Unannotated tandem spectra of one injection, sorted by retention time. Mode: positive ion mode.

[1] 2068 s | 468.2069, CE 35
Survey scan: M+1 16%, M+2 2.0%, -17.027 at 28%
mz_values = [167.118, 293.156, 305.165, 307.070, 308.243, 324.015, 325.144, 380.048, 397.943, 415.286, 416.108, 433.167, 433.868, 451.423];
intensity_values = [2, 6, 3, 11, 8, 3, 5, 4, 11, 7, 21, 10, 7, 100];

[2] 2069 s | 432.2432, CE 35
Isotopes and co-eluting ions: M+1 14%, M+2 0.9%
mz_values = [253.048];
intensity_values = [100];

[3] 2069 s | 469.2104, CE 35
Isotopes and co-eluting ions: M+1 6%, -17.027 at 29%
mz_values = [167.089, 293.107, 306.357, 307.086, 308.175, 324.102, 325.161, 326.025, 347.835, 387.445, 398.069, 403.170, 415.080, 415.880, 425.173, 433.224, 433.986, 442.283, 448.893, 450.722, 451.519, 459.952];
intensity_values = [3, 17, 7, 26, 16, 6, 16, 3, 3, 5, 13, 4, 5, 28, 8, 11, 6, 7, 3, 38, 100, 5];

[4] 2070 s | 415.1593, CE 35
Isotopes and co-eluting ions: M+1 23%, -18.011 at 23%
mz_values = [149.018, 166.933, 174.790, 201.245, 229.120, 230.868, 247.195, 252.889, 257.163, 275.222, 277.161, 289.011, 326.955, 349.166, 351.231, 361.248, 368.290, 369.063, 379.327, 385.181, 387.284, 396.973];
intensity_values = [25, 47, 8, 9, 7, 16, 12, 9, 7, 21, 8, 7, 7, 6, 14, 7, 8, 9, 18, 10, 23, 100];

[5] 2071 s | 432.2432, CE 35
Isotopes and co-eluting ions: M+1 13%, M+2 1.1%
mz_values = [253.076, 254.129, 415.450];
intensity_values = [67, 100, 3];

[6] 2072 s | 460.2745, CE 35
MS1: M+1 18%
mz_values = [147.089, 253.083];
intensity_values = [3, 100];

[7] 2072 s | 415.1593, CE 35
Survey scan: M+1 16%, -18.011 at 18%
mz_values = [120.998, 126.930, 148.983, 167.066, 191.039, 215.093, 229.210, 231.042, 248.962, 257.000, 275.021, 276.884, 337.261, 351.086, 361.128, 368.326, 369.114, 379.150, 385.022, 387.280, 388.235, 397.269];
intensity_values = [15, 16, 24, 96, 15, 10, 18, 16, 16, 19, 15, 18, 16, 24, 10, 15, 15, 54, 17, 70, 17, 100];

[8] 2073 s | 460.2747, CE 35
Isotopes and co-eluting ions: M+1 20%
mz_values = [146.979, 253.182];
intensity_values = [3, 100];

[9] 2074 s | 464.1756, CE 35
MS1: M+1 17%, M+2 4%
mz_values = [144.999, 162.912, 270.913, 288.019, 302.886, 320.046, 320.795, 338.193, 338.869, 355.909, 446.349];
intensity_values = [7, 20, 3, 2, 10, 8, 100, 9, 71, 4, 10];

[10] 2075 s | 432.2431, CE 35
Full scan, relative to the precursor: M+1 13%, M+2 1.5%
mz_values = [253.129, 254.131];
intensity_values = [62, 100];

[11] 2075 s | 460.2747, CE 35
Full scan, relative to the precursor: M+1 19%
mz_values = [147.010, 253.054];
intensity_values = [3, 100];

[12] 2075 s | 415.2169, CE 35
mz_values = [139.073, 149.057, 167.145, 186.922, 191.107, 213.087, 215.120, 229.216, 231.086, 247.269, 257.154, 277.135, 339.213, 349.263, 351.012, 353.205, 357.051, 379.159, 385.073, 387.139, 388.261, 397.248];
intensity_values = [7, 16, 35, 8, 16, 8, 13, 10, 8, 10, 9, 11, 15, 8, 10, 10, 7, 30, 7, 32, 7, 100];

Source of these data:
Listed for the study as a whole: Petroselinum crispum, blank sample
Mass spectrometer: LTQ-FT (Thermo Fisher Scientific)
Run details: tissue: shoot; treatment: greenhouse grown; cultivar: Paramount; organism: Petroselinum crispum
Data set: LC-MS analysis of parsley
Accession: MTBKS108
